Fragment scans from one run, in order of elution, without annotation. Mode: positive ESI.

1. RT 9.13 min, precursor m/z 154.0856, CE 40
70.0363 77
89.5158 79
91.3410 80
91.8527 100
102.3357 79

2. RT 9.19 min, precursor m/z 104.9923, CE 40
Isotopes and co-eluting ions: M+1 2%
51.5109 80
53.6703 91
66.2686 94
68.8397 94
70.3240 100

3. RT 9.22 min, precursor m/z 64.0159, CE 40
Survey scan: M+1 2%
56.1610 98
59.5487 100

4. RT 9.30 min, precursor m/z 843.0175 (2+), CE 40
186.9954 100
268.9987 55

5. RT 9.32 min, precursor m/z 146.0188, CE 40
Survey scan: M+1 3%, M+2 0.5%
64.9026 7
78.8728 7
80.0649 7
104.9924 100

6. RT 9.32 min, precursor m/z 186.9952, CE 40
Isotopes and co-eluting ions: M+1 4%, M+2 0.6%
55.1181 7
104.9923 100
105.9955 91
132.0655 7

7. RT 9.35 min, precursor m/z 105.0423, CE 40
64.0159 100
88.0231 62

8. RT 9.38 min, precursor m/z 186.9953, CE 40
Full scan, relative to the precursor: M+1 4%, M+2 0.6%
50.5133 4
55.9263 4
58.6477 4
71.7296 5
101.2218 5
103.9971 4
104.9924 100
110.7073 5

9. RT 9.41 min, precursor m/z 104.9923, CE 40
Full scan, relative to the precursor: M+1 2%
57.1188 49
61.4665 45
62.6837 45
77.1167 47
78.4708 47
91.8513 100
98.2039 55

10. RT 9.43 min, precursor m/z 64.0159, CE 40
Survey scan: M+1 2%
54.9673 100

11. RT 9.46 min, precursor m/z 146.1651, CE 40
51.3582 6
55.1036 4
59.2616 4
74.9146 4
104.9924 100

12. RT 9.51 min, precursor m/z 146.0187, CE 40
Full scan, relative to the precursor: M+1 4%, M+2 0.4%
53.8042 7
54.5745 7
70.1411 8
84.9405 9
91.8529 11
104.9924 100
109.1898 9
113.6600 8

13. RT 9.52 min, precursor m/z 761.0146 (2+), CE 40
104.9924 59
186.9955 100
268.9988 34

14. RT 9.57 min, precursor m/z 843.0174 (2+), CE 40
186.9955 100
268.9989 54

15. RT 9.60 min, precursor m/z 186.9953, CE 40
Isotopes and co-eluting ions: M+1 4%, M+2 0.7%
52.4863 3
56.8442 3
71.1992 3
77.8532 4
83.9228 4
104.9924 100
111.4898 3

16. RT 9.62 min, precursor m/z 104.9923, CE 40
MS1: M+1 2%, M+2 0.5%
52.7199 71
56.2049 79
64.0159 83
72.2924 77
72.7654 89
75.0372 81
84.6132 85
89.6215 100

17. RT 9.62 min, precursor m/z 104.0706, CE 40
58.0654 100
60.0810 75
62.9818 45
87.0440 33
96.9929 26

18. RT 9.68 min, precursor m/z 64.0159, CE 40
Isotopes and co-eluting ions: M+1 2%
51.2598 100
51.8604 96

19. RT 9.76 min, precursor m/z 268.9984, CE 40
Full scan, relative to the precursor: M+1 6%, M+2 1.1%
104.9923 100

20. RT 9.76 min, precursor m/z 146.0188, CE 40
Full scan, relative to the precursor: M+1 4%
50.5192 8
62.1309 7
91.8498 8
96.3985 8
104.6617 9
104.9924 100

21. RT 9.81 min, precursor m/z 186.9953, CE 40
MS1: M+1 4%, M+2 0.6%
72.4203 3
87.6304 3
90.7417 4
104.9923 100
128.2937 4
136.9285 4
137.5903 4

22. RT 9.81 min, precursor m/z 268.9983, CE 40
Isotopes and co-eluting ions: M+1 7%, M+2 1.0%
104.9923 100
105.9957 46

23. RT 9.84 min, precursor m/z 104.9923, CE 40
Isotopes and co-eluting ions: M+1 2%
64.0160 100
71.7235 60

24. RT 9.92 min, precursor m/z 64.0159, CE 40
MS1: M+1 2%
52.1429 100
61.2568 92

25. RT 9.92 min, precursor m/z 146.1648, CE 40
52.4740 4
53.0395 5
54.4969 5
63.6591 5
104.9924 100
121.9866 5

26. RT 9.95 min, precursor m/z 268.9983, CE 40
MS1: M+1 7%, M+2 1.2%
104.9924 100

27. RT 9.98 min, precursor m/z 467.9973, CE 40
104.9921 35
120.0033 44
164.0290 100
243.7373 15

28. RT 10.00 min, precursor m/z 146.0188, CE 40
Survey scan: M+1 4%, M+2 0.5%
61.4058 6
67.5423 7
91.8529 9
94.4247 8
99.2720 7
104.9924 100

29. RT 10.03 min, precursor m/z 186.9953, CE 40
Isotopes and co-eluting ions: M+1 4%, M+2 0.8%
70.9232 3
104.9923 100
178.9107 4

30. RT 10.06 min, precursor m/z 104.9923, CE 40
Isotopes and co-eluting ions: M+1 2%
50.8085 77
53.2615 82
57.8959 86
64.0158 100
65.2195 99
72.6288 83
74.1198 94
101.2068 93

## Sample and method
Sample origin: Mus musculus
MS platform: Thermo Q Exactive Plus Orbitrap
Sample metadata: genotype: wild type; treatment: untreated; material: bone marrow-derived macrophages
Study: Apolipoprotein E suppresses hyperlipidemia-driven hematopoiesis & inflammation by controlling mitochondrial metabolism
